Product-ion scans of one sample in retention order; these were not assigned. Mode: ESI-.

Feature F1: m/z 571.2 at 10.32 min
509.3 / 999

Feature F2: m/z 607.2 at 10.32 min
126.9 / 999 | 463.7 / 628

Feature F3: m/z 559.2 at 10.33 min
124.9 / 526 | 125.9 / 275 | 126.9 / 999

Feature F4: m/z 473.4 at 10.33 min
361.8 / 264 | 473.3 / 264 | 473.4 / 999

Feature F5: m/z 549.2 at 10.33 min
172.8 / 929 | 216.8 / 824 | 311.3 / 999

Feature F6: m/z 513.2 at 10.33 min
467.2 / 999

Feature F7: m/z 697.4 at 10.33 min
126.9 / 999 | 203.0 / 114 | 697.4 / 586

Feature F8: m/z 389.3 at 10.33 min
329.3 / 611 | 329.3 / 999

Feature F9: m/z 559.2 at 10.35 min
124.9 / 866 | 126.9 / 999 | 201.0 / 93 | 227.2 / 98

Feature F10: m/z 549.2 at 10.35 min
126.9 / 999 | 531.4 / 661 | 533.1 / 577 | 533.4 / 732

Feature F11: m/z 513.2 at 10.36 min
467.2 / 999

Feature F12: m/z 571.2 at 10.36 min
138.9 / 999 | 140.9 / 731 | 241.2 / 745

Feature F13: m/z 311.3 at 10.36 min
186.0 / 86 | 311.3 / 999

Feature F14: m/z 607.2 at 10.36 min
113.0 / 429 | 116.9 / 999 | 126.9 / 327 | 607.4 / 283

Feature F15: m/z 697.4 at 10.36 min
126.9 / 999 | 236.1 / 163 | 416.2 / 185 | 653.4 / 138 | 697.4 / 485

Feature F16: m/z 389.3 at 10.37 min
329.3 / 999

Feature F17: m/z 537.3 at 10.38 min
124.9 / 999 | 126.9 / 136 | 126.9 / 942 | 364.8 / 100 | 475.4 / 192
476.4 / 269

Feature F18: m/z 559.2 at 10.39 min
124.9 / 998 | 126.9 / 999 | 129.1 / 74 | 227.2 / 91

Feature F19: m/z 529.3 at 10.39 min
527.4 / 266 | 529.5 / 999

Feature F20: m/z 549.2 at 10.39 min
138.9 / 999 | 502.4 / 360 | 533.4 / 594

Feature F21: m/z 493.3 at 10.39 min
363.2 / 999 | 433.3 / 520

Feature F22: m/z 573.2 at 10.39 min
138.9 / 999 | 509.3 / 417

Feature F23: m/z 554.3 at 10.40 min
140.9 / 808 | 169.1 / 808 | 509.3 / 999

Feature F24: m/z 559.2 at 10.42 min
124.9 / 999 | 126.9 / 858 | 227.2 / 82

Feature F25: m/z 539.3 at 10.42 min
124.9 / 999 | 126.9 / 950 | 389.4 / 179 | 443.4 / 193

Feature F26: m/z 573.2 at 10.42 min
138.9 / 999 | 140.9 / 931 | 241.2 / 538

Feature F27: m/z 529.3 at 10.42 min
529.5 / 999

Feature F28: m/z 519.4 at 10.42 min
459.3 / 90 | 473.4 / 999 | 474.4 / 365 | 475.4 / 104

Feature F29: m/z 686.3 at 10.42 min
113.0 / 405 | 116.9 / 194 | 126.9 / 426 | 312.3 / 297 | 313.3 / 306
641.6 / 999 | 642.6 / 495

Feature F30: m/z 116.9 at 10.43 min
100.9 / 443 | 116.9 / 999

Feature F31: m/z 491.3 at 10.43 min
126.9 / 528 | 444.4 / 999

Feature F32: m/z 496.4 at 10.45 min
255.2 / 105 | 336.3 / 731 | 337.3 / 242 | 363.2 / 999 | 364.2 / 219
365.2 / 184 | 433.3 / 724 | 434.3 / 305

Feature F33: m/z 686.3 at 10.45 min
126.9 / 423 | 305.0 / 153 | 312.3 / 171 | 516.3 / 213 | 641.6 / 999
642.6 / 622

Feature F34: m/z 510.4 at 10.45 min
128.0 / 55 | 336.3 / 999 | 337.3 / 82 | 337.3 / 72 | 380.3 / 54

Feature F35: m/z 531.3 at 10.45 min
113.0 / 56 | 126.9 / 52 | 473.4 / 999 | 474.4 / 77 | 529.5 / 56

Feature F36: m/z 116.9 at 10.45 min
100.9 / 491 | 116.9 / 999

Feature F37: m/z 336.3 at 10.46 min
336.3 / 999

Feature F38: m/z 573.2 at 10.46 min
242.2 / 999

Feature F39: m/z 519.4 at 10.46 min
219.1 / 51 | 397.3 / 48 | 473.4 / 999 | 474.4 / 263 | 475.4 / 79
475.4 / 49 | 519.4 / 53

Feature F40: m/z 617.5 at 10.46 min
109.0 / 113 | 124.9 / 123 | 126.9 / 518 | 126.9 / 339 | 363.2 / 880
364.2 / 300 | 365.2 / 119 | 531.4 / 779 | 532.4 / 452 | 533.4 / 206
601.5 / 999 | 602.5 / 362 | 603.5 / 99 | 617.5 / 278

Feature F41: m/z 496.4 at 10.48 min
336.3 / 800 | 337.3 / 182 | 363.2 / 999 | 364.2 / 153 | 364.2 / 213
365.2 / 115 | 367.2 / 108 | 433.3 / 483 | 434.3 / 344 | 451.8 / 96

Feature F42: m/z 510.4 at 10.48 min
113.1 / 66 | 336.3 / 999 | 337.3 / 102 | 338.3 / 47

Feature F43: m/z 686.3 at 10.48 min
116.9 / 278 | 126.9 / 472 | 312.3 / 227 | 456.3 / 157 | 641.6 / 999
642.6 / 384 | 642.6 / 150

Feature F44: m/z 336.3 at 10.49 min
336.3 / 999

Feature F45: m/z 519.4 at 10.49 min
296.5 / 70 | 430.3 / 62 | 459.3 / 101 | 460.3 / 62 | 473.4 / 999
474.4 / 221 | 475.4 / 77 | 519.4 / 120

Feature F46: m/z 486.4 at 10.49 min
485.3 / 999

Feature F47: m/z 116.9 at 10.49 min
100.9 / 501 | 116.9 / 999

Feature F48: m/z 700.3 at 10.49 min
126.9 / 264 | 255.2 / 83 | 312.3 / 649 | 457.3 / 63 | 476.3 / 66
496.3 / 75 | 496.3 / 80 | 516.3 / 71 | 641.6 / 999 | 641.6 / 60
642.6 / 381 | 700.3 / 63 | 700.4 / 114

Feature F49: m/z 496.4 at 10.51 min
126.9 / 194 | 336.3 / 450 | 363.2 / 999 | 364.2 / 456 | 365.2 / 362
433.3 / 965 | 434.3 / 531 | 435.3 / 124

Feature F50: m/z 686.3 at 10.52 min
126.9 / 204 | 305.0 / 117 | 312.3 / 369 | 312.3 / 111 | 483.3 / 123
641.6 / 999 | 642.6 / 228

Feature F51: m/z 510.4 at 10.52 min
126.9 / 113 | 173.8 / 107 | 336.3 / 999 | 337.3 / 110 | 337.3 / 476
510.3 / 150

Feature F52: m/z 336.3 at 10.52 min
336.3 / 999

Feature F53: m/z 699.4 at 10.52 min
126.9 / 275 | 271.1 / 75 | 312.3 / 631 | 313.3 / 120 | 367.4 / 95
477.3 / 102 | 516.3 / 138 | 641.6 / 999 | 642.6 / 97 | 699.4 / 727

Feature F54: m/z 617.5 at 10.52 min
116.9 / 73 | 126.9 / 85 | 126.9 / 198 | 284.3 / 146 | 363.2 / 93
363.2 / 906 | 364.2 / 307 | 531.4 / 864 | 532.4 / 255 | 533.4 / 93
601.5 / 999 | 602.5 / 564 | 603.4 / 148 | 617.5 / 374

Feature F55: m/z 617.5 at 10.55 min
109.0 / 165 | 124.9 / 191 | 126.9 / 213 | 126.9 / 302 | 284.3 / 165
363.2 / 619 | 364.2 / 496 | 531.4 / 970 | 532.4 / 426 | 533.4 / 133
601.5 / 999 | 602.5 / 377 | 603.5 / 172 | 617.5 / 505

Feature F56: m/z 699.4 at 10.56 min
126.9 / 573 | 155.1 / 111 | 222.0 / 83 | 312.3 / 507 | 313.3 / 85
476.3 / 85 | 477.3 / 70 | 496.3 / 77 | 516.3 / 75 | 641.6 / 999
642.6 / 104 | 697.4 / 81 | 699.4 / 383

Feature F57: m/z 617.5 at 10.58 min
124.9 / 396 | 126.9 / 270 | 126.9 / 217 | 283.3 / 177 | 284.3 / 139
363.2 / 955 | 364.2 / 318 | 531.4 / 931 | 532.4 / 555 | 533.4 / 144
601.5 / 999 | 602.4 / 519 | 603.5 / 334 | 617.5 / 320

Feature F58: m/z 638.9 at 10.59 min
126.9 / 648 | 161.1 / 999 | 309.3 / 370

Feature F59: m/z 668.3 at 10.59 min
116.9 / 402 | 126.9 / 999 | 312.3 / 217 | 339.3 / 423

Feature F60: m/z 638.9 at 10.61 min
126.9 / 699 | 161.1 / 999 | 255.2 / 380 | 295.2 / 539

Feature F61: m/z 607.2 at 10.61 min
118.9 / 168 | 126.9 / 999 | 211.1 / 164

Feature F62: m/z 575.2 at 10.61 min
126.9 / 999

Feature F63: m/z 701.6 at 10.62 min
126.9 / 157 | 265.0 / 40 | 312.3 / 119 | 329.2 / 56 | 641.6 / 999
642.6 / 426 | 643.6 / 96

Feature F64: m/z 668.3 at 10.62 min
113.0 / 496 | 116.9 / 420 | 126.9 / 999 | 127.0 / 420 | 620.5 / 379

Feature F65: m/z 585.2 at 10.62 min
113.0 / 685 | 124.9 / 999 | 126.9 / 618 | 126.9 / 376 | 255.2 / 556
286.1 / 196 | 316.3 / 201 | 533.4 / 484

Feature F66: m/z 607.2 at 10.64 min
116.9 / 291 | 126.9 / 999

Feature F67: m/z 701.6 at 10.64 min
116.9 / 76 | 126.9 / 123 | 312.3 / 127 | 329.2 / 45 | 641.6 / 999
642.6 / 436 | 643.6 / 135

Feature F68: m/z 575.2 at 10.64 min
101.0 / 260 | 126.9 / 999 | 437.2 / 260

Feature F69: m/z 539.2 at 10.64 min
126.9 / 999 | 389.2 / 777

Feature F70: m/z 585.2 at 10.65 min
111.1 / 260 | 113.0 / 536 | 124.9 / 361 | 126.9 / 858 | 126.9 / 390
253.2 / 254 | 255.2 / 999 | 533.4 / 372

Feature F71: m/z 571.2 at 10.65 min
510.2 / 999

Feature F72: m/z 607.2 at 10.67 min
116.9 / 159 | 117.9 / 137 | 126.9 / 999 | 241.2 / 126 | 531.4 / 123
546.4 / 106

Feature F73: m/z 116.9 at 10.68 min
100.9 / 421 | 116.9 / 999

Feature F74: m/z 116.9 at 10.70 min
100.9 / 266 | 116.9 / 999

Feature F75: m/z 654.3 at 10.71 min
113.0 / 999 | 116.9 / 105 | 119.0 / 154 | 126.9 / 200 | 163.0 / 151

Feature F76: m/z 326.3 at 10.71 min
325.2 / 999

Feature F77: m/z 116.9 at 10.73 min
100.9 / 340 | 116.9 / 999

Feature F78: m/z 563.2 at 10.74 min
113.0 / 682 | 126.9 / 999

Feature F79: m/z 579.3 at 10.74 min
124.9 / 999 | 126.9 / 825 | 533.4 / 847

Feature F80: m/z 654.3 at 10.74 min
113.0 / 153 | 116.9 / 128 | 119.0 / 534 | 126.9 / 195 | 163.0 / 999
164.0 / 69 | 312.3 / 549 | 313.3 / 59 | 313.3 / 63 | 595.4 / 66

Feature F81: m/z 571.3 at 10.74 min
124.9 / 341 | 126.9 / 243 | 126.9 / 999 | 509.3 / 271

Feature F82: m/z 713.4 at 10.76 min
225.0 / 30 | 311.1 / 33 | 326.1 / 27 | 363.1 / 54 | 364.1 / 39
377.1 / 32 | 649.4 / 39 | 711.4 / 100 | 713.4 / 999

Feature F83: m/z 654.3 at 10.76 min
113.0 / 84 | 116.9 / 60 | 119.0 / 543 | 126.9 / 229 | 163.0 / 999
164.0 / 45 | 195.0 / 63 | 312.3 / 289 | 313.3 / 56

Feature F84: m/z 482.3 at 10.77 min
131.0 / 500 | 262.8 / 611 | 336.3 / 999

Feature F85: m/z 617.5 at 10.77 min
116.9 / 191 | 126.9 / 80 | 126.9 / 77 | 363.2 / 999 | 364.2 / 268
365.2 / 74 | 531.4 / 710 | 532.4 / 167 | 533.4 / 94 | 601.4 / 906
602.5 / 279 | 603.5 / 73 | 617.5 / 78 | 617.5 / 204

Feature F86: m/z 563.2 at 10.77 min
113.0 / 376 | 126.9 / 999 | 126.9 / 403 | 255.2 / 458 | 418.3 / 412
561.4 / 385

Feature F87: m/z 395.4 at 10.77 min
308.3 / 140 | 395.3 / 130 | 395.4 / 999

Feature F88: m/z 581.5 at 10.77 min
126.9 / 866 | 533.3 / 999

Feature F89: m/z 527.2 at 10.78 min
131.0 / 653 | 277.2 / 386 | 336.3 / 999 | 389.3 / 544 | 422.3 / 643
450.3 / 366 | 527.4 / 465

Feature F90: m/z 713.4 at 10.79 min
126.9 / 23 | 301.1 / 23 | 311.1 / 14 | 312.1 / 15 | 363.1 / 62
415.1 / 14 | 417.1 / 24 | 622.4 / 16 | 649.4 / 47 | 650.4 / 20
651.4 / 19 | 681.4 / 30 | 711.4 / 30 | 713.4 / 999

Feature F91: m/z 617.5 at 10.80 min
116.9 / 550 | 117.9 / 49 | 118.9 / 95 | 126.9 / 90 | 363.2 / 999
364.2 / 206 | 531.4 / 816 | 531.4 / 48 | 532.4 / 279 | 533.4 / 107
601.5 / 499 | 602.5 / 371 | 603.5 / 154 | 617.5 / 254

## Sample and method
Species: Asparagopsis taxiformis
Acquired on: Bruker timsTOF
Study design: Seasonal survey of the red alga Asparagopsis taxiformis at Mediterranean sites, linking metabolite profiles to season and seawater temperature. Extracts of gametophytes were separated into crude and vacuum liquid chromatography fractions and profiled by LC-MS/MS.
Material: gametophyte thalli
Time: Summer
Sampling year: 2021
This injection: month: 8
Dataset: Seasonal Signatures in Asparagopsis taxiformis (Rhodophyta) Holobiont: Linking Epiphytic Microbial Communities, Metabolite Profiles, and Bioactivity
